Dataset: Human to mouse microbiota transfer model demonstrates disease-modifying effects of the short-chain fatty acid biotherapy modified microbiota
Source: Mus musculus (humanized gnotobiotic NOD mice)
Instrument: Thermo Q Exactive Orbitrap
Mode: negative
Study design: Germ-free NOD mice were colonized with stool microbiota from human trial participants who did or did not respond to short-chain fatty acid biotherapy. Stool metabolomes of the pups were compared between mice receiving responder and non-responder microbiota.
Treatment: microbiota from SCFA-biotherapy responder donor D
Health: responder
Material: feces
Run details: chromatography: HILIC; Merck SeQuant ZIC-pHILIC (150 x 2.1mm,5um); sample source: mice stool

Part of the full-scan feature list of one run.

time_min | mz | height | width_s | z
16.58 | 353.0718 | 2.3e6 | 38 | 1
16.58 | 274.1044 | 7.6e5 | 20 | 1
16.58 | 202.1193 | 3.3e5 | 17 | -
16.60 | 187.0245 | 6.3e5 | 13 | -
16.60 | 161.0088 | 4.9e5 | 14 | -
16.61 | 290.0876 | 2.1e6 | 17 | 1
16.61 | 274.1402 | 4.6e5 | 17 | -
16.61 | 303.1310 | 4.0e5 | 13 | -
16.63 | 503.1607 | 2.9e6 | 45 | -
16.66 | 176.9859 | 3.4e5 | 17 | -
16.66 | 133.0058 | 3.3e5 | 11 | -
16.69 | 172.9167 | 1.2e6 | 78 | -
16.71 | 316.0784 | 1.1e6 | 15 | 1
16.71 | 216.9154 | 3.8e5 | 44 | -
16.71 | 163.0246 | 3.5e5 | 35 | -
16.72 | 280.0126 | 1.8e6 | 14 | 1
16.72 | 90.9711 | 1.5e6 | 82 | -
16.72 | 260.0412 | 7.2e5 | 13 | -
16.72 | 139.5027 | 6.5e5 | 14 | -
16.72 | 260.9052 | 4.5e5 | 49 | -
16.72 | 490.1782 | 4.0e5 | 22 | -
16.74 | 487.3047 | 1.6e6 | 168 | -
16.74 | 220.8868 | 1.1e6 | 58 | -
16.74 | 229.0460 | 6.9e5 | 17 | -
16.74 | 133.0244 | 4.1e5 | 11 | -
16.74 | 285.0856 | 3.8e5 | 13 | -
16.74 | 217.0046 | 3.5e5 | 14 | -
16.74 | 132.9964 | 3.5e5 | 12 | -
16.75 | 247.1295 | 3.1e6 | 16 | 1
16.75 | 504.1642 | 6.3e5 | 42 | -
16.75 | 162.9473 | 6.1e5 | 63 | -
16.75 | 156.9391 | 5.0e5 | 52 | -
16.77 | 200.9415 | 5.1e5 | 80 | -
16.78 | 193.0350 | 2.3e6 | 39 | -
16.78 | 138.9412 | 8.0e5 | 76 | -
16.80 | 236.8608 | 9.5e5 | 43 | -
16.80 | 273.0614 | 7.6e5 | 16 | 1
16.80 | 154.9152 | 5.5e5 | 52 | -
16.80 | 541.1157 | 5.1e5 | 33 | -
16.80 | 488.3079 | 4.3e5 | 160 | -
16.80 | 203.1034 | 4.0e5 | 22 | -
16.81 | 357.1534 | 3.2e5 | 15 | 1
16.83 | 198.9049 | 1.2e6 | 51 | -
16.83 | 182.9310 | 8.4e5 | 77 | -
16.83 | 239.1011 | 4.3e5 | 13 | -
16.84 | 95.9855 | 2.1e6 | 67 | -
16.84 | 345.2137 | 4.9e5 | 16 | 1
16.84 | 740.4930 | 4.3e5 | 148 | -
16.86 | 194.9966 | 4.2e5 | 14 | -
16.87 | 255.0748 | 1.2e6 | 14 | -
16.87 | 145.0140 | 4.1e5 | 16 | -
16.89 | 118.9574 | 8.6e5 | 65 | -
16.89 | 283.0812 | 7.9e5 | 14 | -
16.89 | 279.0168 | 6.5e5 | 24 | -
16.89 | 189.0514 | 4.4e5 | 24 | -
16.89 | 285.5708 | 3.6e5 | 14 | -
16.92 | 241.0020 | 4.9e5 | 17 | -
16.94 | 394.1834 | 3.8e5 | 24 | 1
16.95 | 217.0351 | 5.2e5 | 17 | -
16.97 | 275.0882 | 9.1e5 | 14 | 1
16.97 | 204.9129 | 3.8e5 | 103 | -
16.97 | 360.1343 | 3.3e5 | 17 | 1
16.98 | 289.1514 | 2.6e6 | 15 | 1
17.00 | 287.0519 | 8.7e5 | 21 | 1
17.01 | 307.0713 | 2.2e6 | 17 | 1
17.01 | 451.3280 | 8.4e5 | 82 | -
17.01 | 301.0557 | 8.4e5 | 17 | 1
17.01 | 277.1400 | 5.9e5 | 25 | 1
17.01 | 489.3020 | 5.7e5 | 156 | -
17.03 | 513.3281 | 5.0e5 | 87 | -
17.03 | 343.0888 | 4.3e5 | 18 | -
17.04 | 635.2027 | 7.8e5 | 59 | -
17.04 | 713.4724 | 6.6e5 | 95 | -
17.07 | 233.1138 | 4.1e5 | 14 | -
17.09 | 96.9695 | 1.0e6 | 115 | -
17.09 | 397.2084 | 4.9e5 | 17 | 1
17.10 | 355.1031 | 9.5e5 | 15 | 1
17.10 | 263.1144 | 6.5e5 | 21 | -
17.10 | 347.1204 | 5.9e5 | 14 | -
17.12 | 261.0723 | 5.8e5 | 18 | -
17.12 | 438.1252 | 4.1e5 | 25 | -
17.13 | 450.2086 | 8.7e5 | 18 | -
17.13 | 339.1288 | 3.7e5 | 15 | -
17.15 | 299.1357 | 5.3e5 | 20 | -
17.15 | 515.1243 | 5.0e5 | 38 | -
17.17 | 387.0596 | 8.1e5 | 24 | -
17.17 | 291.1558 | 7.2e5 | 14 | -
17.18 | 665.2134 | 2.4e6 | 39 | 1
17.18 | 90.9711 | 1.5e6 | 11 | -
17.18 | 797.2555 | 8.4e5 | 36 | 1
17.18 | 389.1670 | 7.7e5 | 22 | -
17.18 | 259.0225 | 6.6e5 | 14 | -
17.20 | 322.0773 | 4.2e5 | 22 | 1
17.21 | 333.1411 | 4.8e5 | 15 | 1
17.23 | 400.1465 | 8.9e5 | 18 | -
17.24 | 372.1042 | 8.2e5 | 27 | -
17.24 | 191.0194 | 3.8e5 | 18 | -
17.26 | 325.1070 | 4.8e5 | 14 | 1
17.29 | 380.0765 | 3.6e5 | 18 | -
17.33 | 451.1905 | 5.2e5 | 40 | -
17.35 | 152.9860 | 8.5e5 | 12 | -
17.35 | 276.0720 | 7.6e5 | 21 | 1
17.35 | 203.0558 | 3.8e5 | 18 | -
17.35 | 345.1084 | 3.6e5 | 20 | -
17.37 | 226.0353 | 6.2e5 | 15 | 1
17.38 | 827.2661 | 1.2e6 | 30 | 1
17.40 | 90.9711 | 1.7e6 | 15 | -
17.43 | 420.1549 | 2.9e6 | 25 | 1
17.43 | 275.1358 | 1.4e6 | 14 | 1
17.43 | 179.0558 | 9.1e5 | 18 | 1
17.43 | 959.3081 | 6.3e5 | 32 | -
17.43 | 461.1877 | 4.0e5 | 35 | -
17.44 | 235.0357 | 8.3e5 | 15 | 1
17.44 | 351.0974 | 7.5e5 | 19 | 1
17.44 | 411.1069 | 4.2e5 | 17 | 1
17.44 | 190.0504 | 3.7e5 | 21 | -
17.44 | 398.1921 | 3.6e5 | 15 | 1
17.50 | 381.1077 | 2.1e6 | 17 | 1
17.54 | 989.3185 | 6.8e5 | 29 | 1
17.55 | 341.1084 | 1.3e6 | 16 | 1
17.55 | 278.0447 | 5.2e5 | 14 | -
17.55 | 198.0404 | 3.5e5 | 20 | -
17.60 | 251.0514 | 4.8e5 | 15 | -
17.63 | 188.0197 | 6.5e5 | 13 | -
17.63 | 275.0884 | 3.7e5 | 14 | 1
17.63 | 340.1244 | 3.4e5 | 21 | -
17.66 | 456.1350 | 5.9e5 | 19 | 1
17.66 | 241.0591 | 4.3e5 | 13 | -
17.67 | 258.0613 | 3.6e5 | 23 | -
17.69 | 96.9598 | 3.2e5 | 42 | -
17.71 | 319.1617 | 1.8e6 | 15 | 1
17.71 | 251.0227 | 1.2e6 | 14 | 1
17.71 | 225.0853 | 7.4e5 | 14 | 1
17.71 | 333.1410 | 3.7e5 | 17 | 1
17.72 | 233.1138 | 1.1e6 | 16 | -
17.74 | 305.0332 | 1.9e6 | 15 | 1
17.74 | 270.0613 | 3.8e5 | 16 | -
17.75 | 213.0071 | 7.4e5 | 20 | 1
17.80 | 90.9711 | 1.8e6 | 25 | -
17.80 | 205.0349 | 5.6e5 | 15 | -
17.81 | 389.1668 | 4.1e5 | 21 | 1
17.81 | 96.9598 | 3.7e5 | 9 | -
17.84 | 262.9934 | 4.8e5 | 13 | -
17.84 | 261.0724 | 4.7e5 | 17 | -
17.88 | 246.0615 | 1.3e6 | 15 | 1
17.88 | 358.0889 | 3.7e5 | 25 | -
17.89 | 454.2047 | 2.1e6 | 21 | 1
17.89 | 387.0597 | 6.2e5 | 31 | -
17.89 | 305.1463 | 5.1e5 | 15 | 1
17.91 | 237.0071 | 3.4e5 | 15 | -
17.92 | 379.0924 | 4.9e5 | 18 | -
17.97 | 178.9653 | 6.4e5 | 14 | -
17.97 | 263.0405 | 6.2e5 | 16 | 1
17.99 | 152.9860 | 1.3e6 | 13 | 1
17.99 | 225.0401 | 5.7e5 | 18 | -
18.03 | 203.0558 | 3.4e5 | 17 | -
18.05 | 262.0564 | 1.5e6 | 25 | 1
18.06 | 380.0760 | 5.2e5 | 20 | 1
18.09 | 231.0506 | 3.6e5 | 17 | -
18.13 | 189.0878 | 2.0e6 | 14 | 1
18.13 | 479.1983 | 9.7e5 | 33 | 1
18.14 | 90.9711 | 1.9e6 | 19 | -
18.14 | 225.0071 | 1.5e6 | 14 | 1
18.16 | 243.0176 | 1.4e6 | 19 | -
18.22 | 96.9599 | 1.1e6 | 13 | -
18.22 | 292.0670 | 3.3e5 | 27 | -
18.25 | 514.3237 | 1.2e6 | 149 | 1
18.25 | 381.1077 | 7.7e5 | 18 | -
18.30 | 244.1662 | 1.7e6 | 30 | -
18.33 | 90.9711 | 1.9e6 | 6 | -
18.34 | 217.9760 | 7.3e5 | 18 | 1
18.36 | 168.9809 | 1.6e6 | 14 | 1
18.38 | 357.1397 | 6.4e5 | 20 | 1
18.41 | 241.0019 | 4.8e5 | 20 | 1
18.47 | 189.0402 | 4.6e5 | 16 | -
18.48 | 297.0641 | 5.0e5 | 20 | -
18.52 | 244.0458 | 9.0e5 | 24 | 1
18.56 | 205.0350 | 8.4e5 | 18 | -
18.59 | 90.9711 | 2.0e6 | 36 | -
18.59 | 286.0232 | 3.2e5 | 14 | -
18.62 | 419.1300 | 5.6e5 | 17 | -
18.66 | 268.0458 | 7.2e5 | 14 | -
18.66 | 358.0889 | 6.0e5 | 19 | 1
18.67 | 279.0175 | 1.5e6 | 16 | 1
18.67 | 173.0088 | 7.5e5 | 18 | -
18.67 | 188.0561 | 6.3e5 | 11 | 1
18.67 | 281.0317 | 6.1e5 | 20 | 1
18.67 | 232.0454 | 5.2e5 | 15 | 1
18.67 | 286.0561 | 3.5e5 | 14 | -
18.70 | 182.9965 | 7.2e5 | 12 | 1
18.72 | 260.0406 | 8.7e5 | 17 | -
18.72 | 301.0229 | 7.6e5 | 13 | 1
18.72 | 220.9757 | 5.0e5 | 25 | -
18.72 | 278.0513 | 4.6e5 | 20 | -
18.73 | 88.9878 | 4.8e5 | 13 | -
18.75 | 222.9914 | 5.4e5 | 23 | -
18.75 | 158.9342 | 4.6e5 | 29 | -
18.75 | 465.1139 | 3.2e5 | 17 | 1
18.76 | 118.9418 | 2.7e6 | 19 | -
18.76 | 157.0139 | 1.3e6 | 16 | -
